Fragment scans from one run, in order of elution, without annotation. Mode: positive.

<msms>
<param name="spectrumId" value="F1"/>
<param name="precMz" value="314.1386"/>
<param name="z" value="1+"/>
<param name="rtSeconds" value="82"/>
<moz>314.1385 296.1277 278.1174 153.0182 218.8682 225.8859 268.1329 161.0598 253.1096 308.8997 268.0961 297.1309 224.0695 256.0965 151.0392</moz>
<rel_int>999 179 111 40 18 18 18 16 16 14 14 12 9 9 8</rel_int>
</msms>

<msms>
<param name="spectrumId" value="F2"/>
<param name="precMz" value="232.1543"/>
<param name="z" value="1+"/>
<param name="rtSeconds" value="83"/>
<moz>114.0914 214.1435 132.1017 55.0548 101.0601 115.0948 96.0810 115.0754 69.0703 83.0495 215.1468 73.0651</moz>
<rel_int>999 288 178 63 59 50 49 38 33 30 27 21</rel_int>
</msms>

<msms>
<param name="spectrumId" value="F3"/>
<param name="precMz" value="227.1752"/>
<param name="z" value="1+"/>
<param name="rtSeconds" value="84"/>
<moz>100.1123 227.1751 209.1647 167.0033 101.1156 83.0859 55.0548 96.0810 139.0090 165.0067</moz>
<rel_int>999 375 148 89 49 43 40 38 32 29</rel_int>
</msms>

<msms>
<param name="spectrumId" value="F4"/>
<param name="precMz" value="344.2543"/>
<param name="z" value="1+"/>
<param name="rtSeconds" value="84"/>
<moz>114.0915 227.1752 131.1178 326.2433 244.2017 228.1592 327.2252 89.0601 96.0812 214.1438 115.0949 228.1794 226.1916 195.1493</moz>
<rel_int>999 352 180 152 148 127 108 61 54 34 34 31 28 25</rel_int>
</msms>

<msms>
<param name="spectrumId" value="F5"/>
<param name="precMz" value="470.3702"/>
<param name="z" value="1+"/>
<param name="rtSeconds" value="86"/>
<moz>114.0914 227.1751 244.2017 209.1647 357.2856 470.3698 340.2581 322.2481 96.0810 453.3451 226.1909 131.1178 452.3589 228.1790 358.2887 228.1589 339.2747 341.2639</moz>
<rel_int>999 767 399 392 334 314 313 268 200 196 174 155 138 136 135 113 110 105</rel_int>
</msms>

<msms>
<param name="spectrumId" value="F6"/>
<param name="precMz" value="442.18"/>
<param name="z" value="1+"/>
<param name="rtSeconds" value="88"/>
<moz>442.1763 204.0753 113.0212 185.0421 279.1200 259.0784 203.0525 201.0375 205.0807 112.0132 95.0107 202.0443 126.0289 84.0186 243.0841 83.0108 189.0521 96.0185</moz>
<rel_int>999 241 190 156 151 138 113 99 91 84 71 56 46 25 25 25 24 23</rel_int>
</msms>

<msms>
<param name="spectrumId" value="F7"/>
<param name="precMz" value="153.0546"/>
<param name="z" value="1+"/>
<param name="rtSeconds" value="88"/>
<moz>125.0598 153.0546 110.0365 139.0389 111.0448 126.0632 95.0130 148.9772 123.0082 111.9686 82.0418</moz>
<rel_int>999 412 334 274 67 54 41 27 22 22 20</rel_int>
</msms>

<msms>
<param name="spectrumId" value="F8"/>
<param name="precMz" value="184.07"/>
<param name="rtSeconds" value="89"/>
<moz>153.0545 125.0598 154.0622 169.0494 170.0571 110.0364 139.0388</moz>
<rel_int>999 449 358 122 69 48 33</rel_int>
</msms>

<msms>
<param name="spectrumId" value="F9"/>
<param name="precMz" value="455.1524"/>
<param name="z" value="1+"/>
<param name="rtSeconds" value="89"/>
<moz>455.1517 63.8855 309.0945 331.0984 283.3172 108.9905 95.9805</moz>
<rel_int>999 255 127 27 16 16 16</rel_int>
</msms>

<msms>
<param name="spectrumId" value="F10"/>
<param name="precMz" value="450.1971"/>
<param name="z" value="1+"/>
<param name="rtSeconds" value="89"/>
<moz>85.0288 71.0497 129.0546 147.0650 83.0497 57.0341 75.0445 111.0442</moz>
<rel_int>999 757 320 69 68 67 48 24</rel_int>
</msms>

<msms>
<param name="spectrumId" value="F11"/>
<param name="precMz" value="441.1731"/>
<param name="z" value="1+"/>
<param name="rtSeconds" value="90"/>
<moz>441.1724 204.0749 113.0210 185.0422 201.0364 259.0781 279.1208 202.0455 294.9896 95.0108 203.0526 240.9796 131.8772 273.1285 95.8833 254.1720 198.9545</moz>
<rel_int>999 74 71 40 31 30 29 25 25 23 21 20 18 17 17 17 15</rel_int>
</msms>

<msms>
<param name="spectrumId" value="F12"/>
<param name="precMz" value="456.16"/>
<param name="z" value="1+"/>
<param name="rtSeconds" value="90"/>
<moz>456.1563 309.0940 114.0919 250.9482 415.3657 104.9623 74.0566 62.0065</moz>
<rel_int>999 209 148 120 114 109 107 98</rel_int>
</msms>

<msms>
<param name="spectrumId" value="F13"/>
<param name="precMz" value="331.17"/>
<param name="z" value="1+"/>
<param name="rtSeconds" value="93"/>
<moz>298.1432 331.1729 280.1327 299.1469 265.1096 281.1360 256.1319 226.0856 255.1249 270.1496 283.1198 266.1144 284.1250 248.1066 163.0755 240.1017 300.1224 300.1550</moz>
<rel_int>999 902 482 417 199 171 151 127 117 114 102 95 73 66 61 54 53 30</rel_int>
</msms>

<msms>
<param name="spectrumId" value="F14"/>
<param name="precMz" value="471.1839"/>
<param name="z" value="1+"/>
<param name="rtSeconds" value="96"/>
<moz>471.1834 234.0860 259.0782 441.1735 235.0921 185.0419 277.1044 113.0210 201.0371 203.0519 95.0106 440.1653 309.1309 219.0634 84.0185 112.0133 157.0468 243.0835</moz>
<rel_int>999 952 230 161 149 149 122 117 92 85 63 61 55 55 28 26 21 20</rel_int>
</msms>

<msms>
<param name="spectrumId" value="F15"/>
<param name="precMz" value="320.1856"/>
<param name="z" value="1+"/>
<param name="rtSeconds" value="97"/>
<moz>260.1642 217.1222 320.1853 242.1537 231.1378 234.1492 218.1263 261.1684 205.1226 243.1575 151.0389 243.1366 232.1417 213.1277 302.1765 70.0658 257.0440 203.1070</moz>
<rel_int>999 963 761 581 520 121 118 104 73 72 67 40 37 34 27 24 24 24</rel_int>
</msms>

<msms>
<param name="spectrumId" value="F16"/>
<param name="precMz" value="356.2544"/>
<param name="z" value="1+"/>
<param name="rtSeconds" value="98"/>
<moz>114.0914 208.1330 85.0652 227.1752 131.1178 113.0598 96.0811 244.2017 190.1222 115.0947 207.1482 113.1073 228.1588</moz>
<rel_int>999 184 127 121 113 93 60 52 51 39 30 29 25</rel_int>
</msms>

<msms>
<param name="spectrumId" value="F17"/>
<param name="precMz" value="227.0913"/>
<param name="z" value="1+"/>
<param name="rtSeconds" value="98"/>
<moz>181.0493 73.0289 140.0467 155.0700 209.0804 123.0441 167.0033 55.0185 114.0915 182.0529 181.0842 167.0702</moz>
<rel_int>999 425 405 321 131 103 89 50 49 44 33 20</rel_int>
</msms>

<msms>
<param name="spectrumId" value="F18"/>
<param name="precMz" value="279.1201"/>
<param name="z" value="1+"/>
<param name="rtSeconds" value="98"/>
<moz>279.1201 149.0234 204.0753 61.0112 219.0568 62.0190 69.9189</moz>
<rel_int>999 686 127 67 58 42 29</rel_int>
</msms>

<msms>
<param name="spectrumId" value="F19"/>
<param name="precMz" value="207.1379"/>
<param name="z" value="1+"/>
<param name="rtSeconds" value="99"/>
<moz>95.0858 123.0805 149.0960 119.0856 161.1323 207.1378 189.1272 107.0857 121.1012 147.1166 67.0548 85.0652 165.1272 105.0701 123.1165 93.0702 147.0803 133.1011</moz>
<rel_int>999 858 335 276 255 234 198 186 161 141 129 125 120 93 81 68 58 58</rel_int>
</msms>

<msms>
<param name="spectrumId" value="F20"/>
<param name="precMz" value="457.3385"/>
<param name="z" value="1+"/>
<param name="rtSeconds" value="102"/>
<moz>114.0914 227.1752 244.2020 439.3279 228.1589 131.1179 340.2599 96.0811 357.2852 440.3128 209.1651 327.2264 341.2423 226.1918 228.1783 115.0950 214.1439 339.2752</moz>
<rel_int>999 437 226 192 171 153 138 104 88 83 82 62 52 49 30 25 24 20</rel_int>
</msms>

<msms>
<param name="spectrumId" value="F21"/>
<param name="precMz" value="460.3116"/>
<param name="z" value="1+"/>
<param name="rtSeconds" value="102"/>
<moz>89.0601 133.0857 87.0443 177.1131 107.0705 205.0470 177.9282</moz>
<rel_int>999 325 35 28 24 23 21</rel_int>
</msms>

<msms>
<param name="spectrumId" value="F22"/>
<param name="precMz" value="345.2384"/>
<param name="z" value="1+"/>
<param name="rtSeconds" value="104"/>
<moz>114.0914 228.1590 327.2274 132.1018 245.1855 227.1747 96.0811 115.0947 229.1621 181.0496 115.0754 63.8829 55.0548 69.0703 328.2322 101.0600 214.1435</moz>
<rel_int>999 604 209 155 143 79 71 52 35 34 32 31 28 26 26 24 22</rel_int>
</msms>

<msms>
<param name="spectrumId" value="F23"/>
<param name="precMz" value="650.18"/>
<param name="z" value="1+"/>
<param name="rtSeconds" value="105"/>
<moz>181.0493 139.0388 182.0527 81.0338 155.0701 163.0391</moz>
<rel_int>999 267 154 40 32 28</rel_int>
</msms>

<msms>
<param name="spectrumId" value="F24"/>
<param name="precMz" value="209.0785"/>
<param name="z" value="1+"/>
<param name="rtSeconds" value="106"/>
<moz>203.9380 209.0782 185.9277 185.9638 186.9285 184.9695 167.9536 180.1493 134.9193 152.9297 149.0589 168.9164 95.0858 107.0856 93.0702 174.9853 121.0646 90.9481</moz>
<rel_int>999 464 324 282 143 135 120 113 97 55 44 43 38 37 36 34 33 33</rel_int>
</msms>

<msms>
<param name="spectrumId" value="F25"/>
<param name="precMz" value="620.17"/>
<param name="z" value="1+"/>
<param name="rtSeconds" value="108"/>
<moz>151.0388 139.0387 152.0421 169.0494 181.0493 295.0812 125.0598 109.0284 163.0392 140.0416</moz>
<rel_int>999 285 152 111 53 46 45 40 22 21</rel_int>
</msms>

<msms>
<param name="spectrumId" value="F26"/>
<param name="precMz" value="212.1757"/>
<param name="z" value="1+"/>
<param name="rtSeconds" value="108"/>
<moz>60.0563 212.1754 126.1025 93.0702 107.0857 144.1130 69.0705 119.0604 88.0760 94.0654 81.0702 135.1163 194.1646 195.0908 84.0559 109.1011 95.0857 83.0858</moz>
<rel_int>999 739 679 310 298 274 201 174 151 125 115 97 95 72 70 69 61 59</rel_int>
</msms>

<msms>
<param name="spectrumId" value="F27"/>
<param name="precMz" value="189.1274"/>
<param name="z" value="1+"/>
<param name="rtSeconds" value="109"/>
<moz>131.0854 147.1167 189.1270 119.0858 147.0804 84.0445 144.9471 132.0890 145.1012 171.1164 161.0961 105.0702</moz>
<rel_int>999 373 218 89 81 67 62 62 54 48 41 41</rel_int>
</msms>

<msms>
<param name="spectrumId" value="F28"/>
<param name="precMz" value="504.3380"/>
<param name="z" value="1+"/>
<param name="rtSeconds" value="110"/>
<moz>89.0601 133.0857 87.0446 177.1129</moz>
<rel_int>999 300 31 20</rel_int>
</msms>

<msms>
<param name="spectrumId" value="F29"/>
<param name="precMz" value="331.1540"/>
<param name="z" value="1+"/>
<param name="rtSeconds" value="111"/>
<moz>137.0596 151.0754 227.1063 255.1008 189.0905 163.0749 253.0862 195.0794 253.1226 285.1115 223.0749 149.0597 221.0966 157.0649 225.0898 161.0600 119.0495 91.0546</moz>
<rel_int>999 993 638 359 294 281 276 258 246 226 223 201 172 168 162 154 128 80</rel_int>
</msms>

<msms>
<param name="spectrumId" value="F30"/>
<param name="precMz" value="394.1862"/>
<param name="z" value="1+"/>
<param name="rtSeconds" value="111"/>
<moz>149.0596 167.0701 64.9132 161.0595 177.0547 121.0651 181.0855 182.0934 210.0878 150.0266 209.0812 179.0703 153.0913 191.0706 149.0227</moz>
<rel_int>999 617 173 155 104 60 55 53 51 48 44 37 35 31 29</rel_int>
</msms>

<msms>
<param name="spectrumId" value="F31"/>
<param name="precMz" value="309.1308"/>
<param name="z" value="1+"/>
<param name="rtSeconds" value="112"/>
<moz>234.0860 309.1306 154.9849 235.0915 84.9600 147.0441 136.9750 220.0664 62.0057 225.8797</moz>
<rel_int>999 431 35 32 30 26 23 23 22 21</rel_int>
</msms>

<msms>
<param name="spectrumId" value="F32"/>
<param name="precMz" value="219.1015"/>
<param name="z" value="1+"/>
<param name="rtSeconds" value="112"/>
<moz>189.0907 174.0673 219.1012 201.0908 159.0803 131.0854 157.0647 141.0698 129.0698 169.0643 175.0750 186.0674 192.9619 190.0942 134.9562 158.0723 170.0716 150.9507</moz>
<rel_int>999 460 426 402 293 260 195 191 154 152 139 119 103 93 76 70 57 51</rel_int>
</msms>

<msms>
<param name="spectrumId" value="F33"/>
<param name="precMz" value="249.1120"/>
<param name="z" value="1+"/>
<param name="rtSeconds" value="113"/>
<moz>249.1118 159.0803 187.0751 204.0778 131.0855 189.0908 231.1013 161.0958 129.0699 157.0647 171.0801 216.0780 199.0749 170.0721 143.0853 145.0647 221.1170 205.0842</moz>
<rel_int>999 715 513 362 308 268 232 216 191 168 157 114 89 87 80 80 73 69</rel_int>
</msms>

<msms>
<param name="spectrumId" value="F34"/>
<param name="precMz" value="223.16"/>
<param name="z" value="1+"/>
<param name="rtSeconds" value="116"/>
<moz>176.1180 191.1414 177.1216 150.1024 192.1450 223.1631 62.0191 190.1337 151.1061</moz>
<rel_int>999 369 210 150 96 67 37 34 26</rel_int>
</msms>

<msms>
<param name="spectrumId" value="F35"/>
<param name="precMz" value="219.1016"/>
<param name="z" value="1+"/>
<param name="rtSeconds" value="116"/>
<moz>189.0908 174.0674 201.0907 219.1013 159.0803 131.0855 190.0941 141.0697 157.0646 175.0730 129.0699 169.0644 186.0674 202.0942 158.0717 170.0711 160.0836 132.0888</moz>
<rel_int>999 523 404 386 290 289 274 198 189 178 176 146 135 106 89 78 69 57</rel_int>
</msms>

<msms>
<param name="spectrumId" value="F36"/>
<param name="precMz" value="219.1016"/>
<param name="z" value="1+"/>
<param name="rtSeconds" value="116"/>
<moz>189.0909 174.0674 219.1013 201.0908 159.0803 131.0855 157.0647 141.0698 169.0645 129.0698 186.0673 175.0748 190.0941 170.0724 158.0728 191.1068 202.0940 161.0961</moz>
<rel_int>999 447 394 370 294 243 182 154 133 125 120 114 88 66 62 56 44 36</rel_int>
</msms>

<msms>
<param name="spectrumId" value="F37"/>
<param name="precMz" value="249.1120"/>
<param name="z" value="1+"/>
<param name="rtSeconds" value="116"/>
<moz>249.1119 159.0803 187.0752 204.0780 131.0854 189.0910 231.1011 161.0960 129.0699 157.0647 171.0800 199.0753 143.0856 216.0772 105.0699 145.0645 221.1173 144.0570</moz>
<rel_int>999 764 535 337 294 290 230 226 188 168 165 117 108 108 83 81 72 69</rel_int>
</msms>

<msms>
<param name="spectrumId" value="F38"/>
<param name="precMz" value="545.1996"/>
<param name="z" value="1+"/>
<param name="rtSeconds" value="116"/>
<moz>545.1985 530.1732 123.9264 295.8152</moz>
<rel_int>999 27 14 13</rel_int>
</msms>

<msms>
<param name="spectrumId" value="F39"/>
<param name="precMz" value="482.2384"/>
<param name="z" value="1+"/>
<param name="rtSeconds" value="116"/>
<moz>193.0858 211.0962 167.0701 177.0546 194.0889 133.0647 212.0998 165.0905 151.0754 105.0700 149.0596 179.0696 150.0676 209.0811 181.0858 137.0594 163.0386</moz>
<rel_int>999 781 114 81 80 64 63 59 48 46 43 38 33 31 25 22 21</rel_int>
</msms>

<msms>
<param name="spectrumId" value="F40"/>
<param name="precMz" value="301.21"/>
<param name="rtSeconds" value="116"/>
<moz>114.0915 98.9756 228.1593 137.0595 132.1018 158.9965 116.9860 62.0191 64.9750 227.1751 115.0949 177.0070 245.1864 113.1077 169.1336 189.0910</moz>
<rel_int>999 114 103 99 64 57 52 45 28 28 26 24 24 21 21 20</rel_int>
</msms>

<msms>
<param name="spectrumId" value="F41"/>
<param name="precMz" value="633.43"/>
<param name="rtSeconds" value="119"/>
<moz>633.4305 181.0494 139.0389 123.0440 182.0533 155.0706 65.0530 65.0565</moz>
<rel_int>999 329 60 31 18 13 12 7</rel_int>
</msms>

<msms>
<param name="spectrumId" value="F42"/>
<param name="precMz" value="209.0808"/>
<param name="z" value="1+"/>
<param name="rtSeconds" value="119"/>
<moz>177.0545 149.0595 203.9381 159.0440 121.0649 131.0490 178.0580 106.0416 103.0545 93.0700 185.9277 125.0959 123.0804 151.1118 186.9260 185.9638 145.0282 107.0497</moz>
<rel_int>999 286 191 183 164 123 72 64 59 55 55 51 45 41 40 39 38 38</rel_int>
</msms>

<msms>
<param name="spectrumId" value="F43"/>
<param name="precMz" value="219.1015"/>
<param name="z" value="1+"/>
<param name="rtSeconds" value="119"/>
<moz>189.0908 174.0674 201.0908 219.1013 159.0803 131.0855 157.0646 141.0697 169.0644 129.0698 186.0672 175.0747 190.0943 158.0726 191.1065 170.0723 202.0943 161.0956</moz>
<rel_int>999 464 417 399 286 271 182 159 128 124 124 113 86 65 64 49 39 30</rel_int>
</msms>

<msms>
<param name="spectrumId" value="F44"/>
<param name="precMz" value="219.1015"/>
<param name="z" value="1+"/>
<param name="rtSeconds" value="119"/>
<moz>189.0908 174.0674 201.0908 219.1013 131.0855 159.0803 190.0942 157.0647 141.0697 175.0729 129.0699 169.0645 186.0674 202.0942 158.0722 160.0835 170.0712 132.0889</moz>
<rel_int>999 512 419 413 296 283 260 204 192 165 159 149 143 115 88 74 67 64</rel_int>
</msms>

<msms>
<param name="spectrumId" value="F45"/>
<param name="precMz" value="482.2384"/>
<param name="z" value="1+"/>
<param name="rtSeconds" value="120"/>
<moz>193.0858 211.0963 137.0595 167.0701 114.0913 177.0547 194.0894 133.0647 165.0909 212.0998 105.0701 209.0805 149.0595 151.0752 179.0701</moz>
<rel_int>999 855 179 123 96 84 60 55 55 51 51 46 45 45 40</rel_int>
</msms>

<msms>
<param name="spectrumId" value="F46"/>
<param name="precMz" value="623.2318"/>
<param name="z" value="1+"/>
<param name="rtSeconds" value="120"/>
<moz>234.0860 461.1780 395.1313 381.1153 205.0470 249.0732 623.2294 219.0621 247.0939 233.0780 462.1807 235.0901 185.0421 396.1350 382.1179 395.0821 413.1519 411.1283</moz>
<rel_int>999 722 672 605 385 192 171 86 81 79 77 65 65 56 35 33 27 23</rel_int>
</msms>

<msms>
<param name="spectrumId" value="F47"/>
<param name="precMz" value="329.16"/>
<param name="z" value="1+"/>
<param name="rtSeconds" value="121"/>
<moz>296.1278 329.1573 278.1173 297.1313 279.1207 254.1167 268.1325 253.1093 161.0595 224.0699 248.1070 268.0965 64.0396 250.0860 298.1365 238.0841 188.0701 227.0942</moz>
<rel_int>999 798 565 348 156 113 87 76 64 50 46 45 39 38 38 37 35 30</rel_int>
</msms>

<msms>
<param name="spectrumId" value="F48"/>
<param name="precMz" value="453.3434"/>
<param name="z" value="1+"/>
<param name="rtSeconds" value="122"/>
<moz>209.1647 210.1490 100.1124 453.3430 226.1913 114.0916 435.3331 326.2799 336.2274 228.1591 182.1539 322.2489 227.1751 139.0865 96.0812 128.0706 211.1525 83.0860</moz>
<rel_int>999 754 716 573 285 215 210 205 171 143 135 87 86 75 64 52 50 48</rel_int>
</msms>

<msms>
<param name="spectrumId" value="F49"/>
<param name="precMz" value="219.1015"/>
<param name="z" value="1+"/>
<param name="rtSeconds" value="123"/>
<moz>189.0909 219.1013 174.0674 201.0909 131.0855 159.0803 157.0647 141.0698 192.9618 169.0646 129.0699 134.9564 175.0746 186.0671 150.9511 190.0946 152.9667 157.0108</moz>
<rel_int>999 433 425 420 275 275 197 183 144 142 140 128 120 110 95 88 75 73</rel_int>
</msms>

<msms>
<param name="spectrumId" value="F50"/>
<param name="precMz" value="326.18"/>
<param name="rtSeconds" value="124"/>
<moz>294.1484 278.1172 295.1522 279.1244 114.0915 250.1227 263.1309</moz>
<rel_int>999 161 149 115 65 36 22</rel_int>
</msms>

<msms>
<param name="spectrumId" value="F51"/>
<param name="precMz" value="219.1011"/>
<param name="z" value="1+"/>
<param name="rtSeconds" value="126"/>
<moz>189.0907 219.1010 174.0672 201.0906 131.0854 192.9620 159.0803 134.9559 157.0641 141.0697 150.9508 129.0700 169.0647 186.0670 175.0737 156.0736 190.0950 152.9670</moz>
<rel_int>999 479 434 339 246 242 211 165 151 146 142 116 113 103 88 87 82 78</rel_int>
</msms>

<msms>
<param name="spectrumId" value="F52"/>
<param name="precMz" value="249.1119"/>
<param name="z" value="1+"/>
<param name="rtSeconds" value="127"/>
<moz>249.1118 159.0802 187.0753 131.0854 204.0774 189.0904 161.0960 129.0701 231.1013 226.9535 188.9251 171.0806 157.0645 199.0745 216.0769 170.9139 143.0849 203.9379</moz>
<rel_int>999 724 489 413 330 234 224 205 181 168 151 98 89 76 72 66 65 62</rel_int>
</msms>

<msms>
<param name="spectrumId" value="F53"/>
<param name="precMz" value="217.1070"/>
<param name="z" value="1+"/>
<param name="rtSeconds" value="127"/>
<moz>155.0700 111.0442 173.0807 217.1068 83.0496 101.0599 129.0546 55.0549 89.0601 156.0734 157.0108 127.0754 87.0444 85.0652 89.0237 83.0859 174.0841 112.0476</moz>
<rel_int>999 599 421 224 169 145 108 94 84 73 73 72 55 43 43 30 30 30</rel_int>
</msms>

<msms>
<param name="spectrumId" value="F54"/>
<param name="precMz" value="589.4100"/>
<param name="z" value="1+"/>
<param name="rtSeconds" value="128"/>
<moz>589.4121 63.8681</moz>
<rel_int>999 18</rel_int>
</msms>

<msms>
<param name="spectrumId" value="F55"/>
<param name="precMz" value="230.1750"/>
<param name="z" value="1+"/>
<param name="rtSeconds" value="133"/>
<moz>174.1122 130.1225 112.1122 230.1744 175.1157 84.0810 113.1156</moz>
<rel_int>999 391 338 73 67 26 23</rel_int>
</msms>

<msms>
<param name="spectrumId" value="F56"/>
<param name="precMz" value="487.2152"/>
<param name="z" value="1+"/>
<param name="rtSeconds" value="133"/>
<moz>487.2143 335.0942 355.1715 64.9597 64.9560 336.0981 114.0916 275.0724 317.0847</moz>
<rel_int>999 196 40 22 15 9 7 7 6</rel_int>
</msms>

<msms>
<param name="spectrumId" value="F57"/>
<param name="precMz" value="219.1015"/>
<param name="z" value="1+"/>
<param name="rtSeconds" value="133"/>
<moz>189.0907 174.0674 219.1013 201.0906 159.0803 131.0854 157.0646 141.0696 175.0748 129.0698 169.0643 186.0673 190.0943 191.1064 150.9506 192.9619 134.9561 158.0727</moz>
<rel_int>999 457 449 374 282 258 190 186 141 141 137 130 99 74 74 72 64 56</rel_int>
</msms>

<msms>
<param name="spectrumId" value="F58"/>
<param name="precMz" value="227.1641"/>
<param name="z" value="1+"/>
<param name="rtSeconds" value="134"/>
<moz>125.0959 97.1014 109.1013 151.1115 107.0857 67.0548 71.0497 114.0914 123.0802 189.1126 83.0860 99.0805 55.0548 69.0339 69.0704 81.0702 135.0805 79.0547</moz>
<rel_int>999 665 622 585 333 294 288 273 264 264 260 227 194 186 162 158 155 152</rel_int>
</msms>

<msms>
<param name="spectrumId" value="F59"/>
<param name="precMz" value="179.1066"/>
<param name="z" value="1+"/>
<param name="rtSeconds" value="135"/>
<moz>179.1066 133.1012 107.0858 161.0960 93.0703 134.9561 105.0701 119.0857 150.9510 121.0650 134.1044 91.0546 151.1118 174.9852 109.1013 135.1169 95.0494 137.0600</moz>
<rel_int>999 533 298 275 114 82 76 52 50 49 38 37 34 34 34 33 29 27</rel_int>
</msms>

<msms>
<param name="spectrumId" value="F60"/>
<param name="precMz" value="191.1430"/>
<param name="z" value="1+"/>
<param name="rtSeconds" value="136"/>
<moz>133.1011 191.1428 173.1323 107.0857 69.0341 149.1323 121.1013 137.0959 131.0855 81.0704 109.1014 135.0803 145.1010 107.0493 83.0495 61.0113 163.1479 147.1168</moz>
<rel_int>999 717 407 359 270 219 210 157 145 133 129 114 99 95 91 84 82 81</rel_int>
</msms>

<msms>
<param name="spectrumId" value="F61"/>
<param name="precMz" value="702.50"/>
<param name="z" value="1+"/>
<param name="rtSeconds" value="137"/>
<moz>702.4959 114.0913 151.0391 319.0828</moz>
<rel_int>999 12 7 6</rel_int>
</msms>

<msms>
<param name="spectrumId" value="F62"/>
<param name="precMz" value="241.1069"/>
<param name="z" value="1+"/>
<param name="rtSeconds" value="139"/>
<moz>241.1068 95.0858 153.0544 101.0236 163.0751 135.0803 67.0548 123.0805 181.0857 84.9601 117.0700 141.0908 180.9838 139.0751 177.0909 167.0703 162.9734 93.0702</moz>
<rel_int>999 280 254 197 109 81 62 58 57 51 46 40 39 38 35 35 35 29</rel_int>
</msms>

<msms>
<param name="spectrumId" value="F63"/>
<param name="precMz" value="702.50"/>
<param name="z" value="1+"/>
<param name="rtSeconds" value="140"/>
<moz>702.4966 63.7953 63.7990</moz>
<rel_int>999 39 17</rel_int>
</msms>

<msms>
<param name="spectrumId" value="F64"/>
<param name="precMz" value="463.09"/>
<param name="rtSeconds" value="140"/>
<moz>331.0447 114.0915 299.0184 332.0482 316.0208 209.1646 228.1595 227.1749 300.0225 322.2491 96.0812 301.0712 115.0947</moz>
<rel_int>999 339 300 120 103 67 57 43 41 39 36 34 22</rel_int>
</msms>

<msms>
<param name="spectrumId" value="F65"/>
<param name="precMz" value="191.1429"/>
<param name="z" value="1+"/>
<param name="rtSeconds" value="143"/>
<moz>133.1011 191.1428 173.1323 107.0856 69.0340 121.1012 149.1322 137.0959 81.0703 131.0854 109.1012 107.0493 145.1011 135.0803 79.0546 163.1481 147.1167 149.0961</moz>
<rel_int>999 508 401 343 244 208 190 172 147 130 111 103 94 90 89 84 73 72</rel_int>
</msms>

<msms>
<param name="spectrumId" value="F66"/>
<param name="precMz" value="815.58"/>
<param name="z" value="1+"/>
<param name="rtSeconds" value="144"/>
<moz>815.5806 64.0244 64.0205</moz>
<rel_int>999 33 20</rel_int>
</msms>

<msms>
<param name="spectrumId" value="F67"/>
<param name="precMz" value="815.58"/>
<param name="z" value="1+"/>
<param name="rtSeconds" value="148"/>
<moz>815.5803 64.0221 64.0184 64.0248 794.4982 456.6813 295.8425 270.7401 224.0964 199.0348</moz>
<rel_int>999 41 28 8 7 6 6 6 6 5</rel_int>
</msms>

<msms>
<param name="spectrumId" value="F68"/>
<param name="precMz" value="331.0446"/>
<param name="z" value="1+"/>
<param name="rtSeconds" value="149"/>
<moz>299.0182 331.0443 316.0209 271.0233 300.0222 317.0242 315.0135 114.0915</moz>
<rel_int>999 581 506 146 119 54 23 21</rel_int>
</msms>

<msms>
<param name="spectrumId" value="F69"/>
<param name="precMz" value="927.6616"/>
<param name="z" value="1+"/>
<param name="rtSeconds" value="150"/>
<moz>927.6603 64.3867</moz>
<rel_int>999 10</rel_int>
</msms>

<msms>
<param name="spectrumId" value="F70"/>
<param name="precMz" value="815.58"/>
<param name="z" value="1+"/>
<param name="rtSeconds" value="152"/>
<moz>815.5804 332.8469 439.7587</moz>
<rel_int>999 5 5</rel_int>
</msms>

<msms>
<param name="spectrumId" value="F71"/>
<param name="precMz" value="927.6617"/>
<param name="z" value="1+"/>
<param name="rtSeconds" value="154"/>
<moz>927.6605 64.3912</moz>
<rel_int>999 26</rel_int>
</msms>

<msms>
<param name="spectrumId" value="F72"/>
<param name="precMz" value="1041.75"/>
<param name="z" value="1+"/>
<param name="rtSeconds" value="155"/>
<moz>1041.7477 1040.7454</moz>
<rel_int>999 854</rel_int>
</msms>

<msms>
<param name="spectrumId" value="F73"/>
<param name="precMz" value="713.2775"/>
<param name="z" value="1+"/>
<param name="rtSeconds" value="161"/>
<moz>205.0466 425.1559 307.1144 293.0992 412.1480 713.2739 206.0505 426.1603 249.0726 114.0915 382.1389 411.1413</moz>
<rel_int>999 339 289 264 138 95 60 47 27 26 25 25</rel_int>
</msms>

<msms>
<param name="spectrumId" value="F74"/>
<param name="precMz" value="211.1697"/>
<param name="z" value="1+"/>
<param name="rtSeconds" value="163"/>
<moz>107.0856 71.0496 105.0699 135.1165 175.1476 95.0857 81.0701 133.1009 167.0696 119.0852 125.0962 93.0701 79.0546 81.0336 193.1583 153.1270 109.1012 99.0807</moz>
<rel_int>999 546 373 316 216 170 157 147 136 134 116 104 96 92 75 71 68 65</rel_int>
</msms>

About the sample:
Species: Euphorbiaceae
MS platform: Q-Exactive Plus
Preparation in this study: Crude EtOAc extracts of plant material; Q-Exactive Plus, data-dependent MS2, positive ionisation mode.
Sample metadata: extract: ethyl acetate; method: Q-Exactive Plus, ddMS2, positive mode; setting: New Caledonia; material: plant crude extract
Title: New Caledonian Euphorbiaceae part1
Tags: euphorbiaceae, new-caledonia
